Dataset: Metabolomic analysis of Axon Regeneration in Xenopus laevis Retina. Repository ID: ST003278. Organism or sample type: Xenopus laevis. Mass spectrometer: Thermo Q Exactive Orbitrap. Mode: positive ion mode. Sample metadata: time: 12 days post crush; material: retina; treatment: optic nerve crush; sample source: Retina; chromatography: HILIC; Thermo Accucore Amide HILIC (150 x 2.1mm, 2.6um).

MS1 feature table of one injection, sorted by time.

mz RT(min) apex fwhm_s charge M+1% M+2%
219.149 3.48 8.9e5 6 - - -
452.276 3.48 4.9e5 4 1 24 -
400.341 3.48 4.0e5 5 - - -
529.300 3.48 3.7e5 25 - - -
398.325 3.48 2.4e5 7 - - -
548.273 3.48 2.4e5 13 1 29 -
530.323 3.48 2.1e5 20 1 32 -
524.276 3.48 1.2e5 24 - - -
455.295 3.48 1.1e5 26 - - -
599.379 3.48 7.8e4 22 - - -
84.058 3.50 7.2e5 10 - - -
83.056 3.50 2.7e5 8 - - -
104.071 3.50 9.9e4 28 - - -
214.181 3.50 9.7e4 7 - - -
184.169 3.50 9.2e4 32 - - -
774.599 3.50 8.3e4 12 - - -
482.323 3.52 4.8e5 5 - - -
504.307 3.52 3.4e5 28 1 33 -
200.166 3.52 2.3e5 10 - - -
908.541 3.52 1.8e5 23 1 67 -
343.295 3.52 1.4e5 34 - - -
479.295 3.52 1.1e5 13 - - -
202.180 3.54 3.8e5 12 - - -
504.298 3.54 1.6e5 13 - - -
164.056 3.54 1.6e5 21 - - -
472.341 3.54 1.5e5 9 - - -
598.312 3.54 9.7e4 25 - - -
464.312 3.57 2.2e5 17 1 37 -
569.364 3.57 1.4e5 7 - - -
184.073 3.59 7.4e5 4 1 6 -
184.070 3.59 1.7e5 14 - - -
568.307 3.59 1.4e5 5 - - -
526.263 3.59 1.3e5 15 - - -
522.372 3.59 1.2e5 6 - - -
84.058 3.61 5.9e5 4 - - -
428.372 3.61 1.5e5 8 - - -
448.341 3.61 1.5e5 16 - - -
108.081 3.61 8.9e4 132 - - -
526.312 3.62 2.4e5 15 - - -
83.056 3.62 2.3e5 14 - - -
555.362 3.62 1.3e5 26 - - -
184.073 3.64 7.9e5 7 1 5 -
991.670 3.64 4.4e5 7 1 56 -
506.323 3.64 9.9e4 14 - - -
490.190 3.64 9.9e4 27 - - -
87.705 3.64 7.3e4 22 - - -
468.307 3.66 9.1e5 7 - - -
989.654 3.66 7.3e5 5 1 49 -
492.307 3.66 5.1e5 5 - - -
987.638 3.66 2.7e5 6 1 57 -
98.043 3.66 1.4e5 108 - - -
568.371 3.66 1.1e5 6 - - -
789.340 3.66 7.1e4 8 - - -
503.295 3.69 9.7e5 25 - - -
210.148 3.69 4.3e5 29 - - -
478.291 3.69 3.6e5 29 - - -
454.291 3.69 3.6e5 23 - - -
131.571 3.69 1.2e5 29 - - -
792.551 3.69 8.8e4 10 - - -
878.567 3.71 1.0e6 10 1 60 -
304.299 3.71 9.9e5 9 1 24 -
154.072 3.71 9.6e5 7 - - -
256.299 3.71 9.6e5 12 1 17 -
298.310 3.71 7.7e5 10 1 28 10
578.904 3.71 6.9e5 4 - - -
300.325 3.71 6.6e5 6 - - -
178.072 3.71 5.4e5 10 - - -
199.001 3.71 5.1e5 4 - - -
836.520 3.71 4.7e5 10 1 50 -
564.889 3.71 4.4e5 4 - - -
360.361 3.71 4.2e5 10 1 27 -
650.438 3.71 3.8e5 5 1 32 -
166.072 3.71 3.7e5 6 - - -
182.103 3.71 3.4e5 6 - - -
808.582 3.71 3.1e5 8 - - -
337.240 3.71 3.1e5 5 - - -
318.291 3.71 3.0e5 12 - - -
205.079 3.71 2.7e5 10 - - -
348.209 3.71 2.7e5 7 - - -
316.211 3.71 2.7e5 8 - - -
313.320 3.71 2.6e5 8 - - -
620.391 3.71 2.5e5 3 - - -
388.253 3.71 2.4e5 5 - - -
196.003 3.71 2.4e5 5 - - -
783.571 3.71 2.3e5 7 - - -
300.201 3.71 2.2e5 8 - - -
852.551 3.71 2.0e5 9 - - -
263.088 3.71 1.9e5 6 - - -
622.406 3.71 1.9e5 7 - - -
432.279 3.71 1.9e5 5 - - -
200.996 3.71 1.8e5 3 - - -
233.201 3.71 1.7e5 6 - - -
648.422 3.71 1.6e5 4 - - -
537.877 3.71 1.6e5 4 - - -
240.027 3.71 1.6e5 3 - - -
460.208 3.71 1.4e5 8 - - -
126.128 3.71 1.4e5 17 - - -
89.618 3.71 1.3e5 6 - - -
380.146 3.71 1.3e5 10 - - -
476.305 3.71 1.3e5 12 - - -
348.325 3.71 1.1e5 6 - - -
420.177 3.71 9.6e4 9 - - -
90.055 3.71 8.8e4 37 - - -
444.331 3.71 8.6e4 14 - - -
288.289 3.71 8.4e4 10 - - -
528.271 3.71 8.0e4 8 - - -
828.551 3.71 7.9e4 7 - - -
155.154 3.71 7.5e4 7 - - -
748.526 3.71 7.4e4 8 - - -
286.310 3.71 7.2e4 9 - - -
82.049 3.73 5.8e5 6 - - -
103.131 3.73 4.0e5 6 - - -
124.112 3.73 1.4e5 47 - - -
325.154 3.73 7.3e4 25 - - -
568.313 3.74 4.4e5 24 1 34 -
568.306 3.74 1.5e5 9 - - -
596.369 3.74 1.0e5 30 - - -
794.605 3.74 1.0e5 6 - - -
764.520 3.74 7.8e4 10 - - -
790.536 3.74 7.8e4 9 - - -
838.537 3.76 2.4e5 12 1 59 -
550.326 3.76 1.3e5 8 - - -
84.058 3.78 8.6e5 34 - - -
143.081 3.78 2.0e5 15 - - -
522.372 3.80 1.7e5 15 - - -
504.343 3.80 1.2e5 12 - - -
86.097 3.81 5.7e5 10 - - -
142.083 3.81 2.0e5 31 - - -
550.385 3.81 1.5e5 25 - - -
556.338 3.81 1.5e5 30 - - -
703.573 3.81 1.4e5 22 1 50 -
550.331 3.81 9.5e4 6 - - -
130.587 3.81 8.5e4 18 - - -
185.076 3.81 8.0e4 15 - - -
572.369 3.83 1.5e5 26 1 36 -
536.370 3.83 7.6e4 20 - - -
548.370 3.85 4.2e5 18 1 27 -
72.081 3.85 2.9e5 4 - - -
509.342 3.85 1.8e5 19 - - -
568.376 3.85 1.5e5 10 - - -
590.320 3.85 1.5e5 35 - - -
995.605 3.87 7.9e4 10 - - -
551.328 3.87 7.1e4 19 - - -
550.323 3.88 1.2e5 12 - - -
223.173 3.88 7.4e4 23 - - -
543.290 3.90 7.8e4 18 - - -
492.307 3.92 6.2e5 16 1 25 24
568.315 3.92 5.0e5 21 1 34 -
72.081 3.92 3.6e5 5 - - -
525.373 3.92 3.5e5 16 - - -
989.654 3.92 3.2e5 14 - - -
469.311 3.92 2.5e5 14 - - -
516.307 3.92 2.4e5 16 - - -
522.333 3.92 2.3e5 28 - - -
991.669 3.92 1.8e5 15 - - -
510.354 3.92 1.5e5 21 1 22 -
987.637 3.92 1.5e5 10 - - -
508.375 3.92 1.5e5 14 - - -
566.322 3.92 1.2e5 32 - - -
584.333 3.92 1.2e5 13 - - -
483.326 3.92 8.9e4 26 - - -
568.381 3.92 8.3e4 9 - - -
115.050 3.92 7.2e4 25 - - -
572.360 3.94 1.3e5 26 - - -
144.138 3.94 1.3e5 65 - - -
522.381 3.94 1.1e5 16 - - -
600.328 3.94 7.1e4 24 - - -
86.097 3.95 2.4e5 6 - - -
478.326 3.95 8.6e4 15 - - -
268.103 3.95 7.4e4 13 - - -
524.370 3.97 1.0e6 17 - - -
468.307 3.97 9.8e5 15 - - -
508.338 3.97 6.9e5 19 - - -
518.323 3.97 6.2e5 17 1 31 -
482.323 3.97 4.0e5 26 - - -
193.083 3.97 2.7e5 8 - - -
990.657 3.97 1.6e5 16 - - -
382.161 3.97 1.3e5 13 - - -
731.456 3.97 7.4e4 15 - - -
97.076 3.99 4.8e5 21 1 9 -
270.091 3.99 1.2e5 12 - - -
466.292 3.99 1.1e5 18 - - -
992.672 3.99 1.1e5 13 - - -
153.053 3.99 1.0e5 26 - - -
167.063 3.99 7.9e4 12 - - -
197.114 4.01 2.9e5 18 - - -
169.083 4.02 1.2e5 13 - - -
251.161 4.02 7.7e4 18 - - -
322.240 4.04 4.2e5 18 - - -
208.117 4.04 1.8e5 14 - - -
114.091 4.04 1.8e5 55 - - -
345.310 4.06 7.1e4 30 - - -
184.073 4.08 5.7e5 19 - - -
315.263 4.08 1.0e5 28 - - -
83.056 4.09 2.9e5 4 - - -
117.113 4.11 7.9e5 4 - - -
210.133 4.11 4.3e5 5 - - -
72.081 4.11 4.3e5 47 - - -
168.126 4.11 2.8e5 6 - - -
170.123 4.11 8.0e4 7 - - -
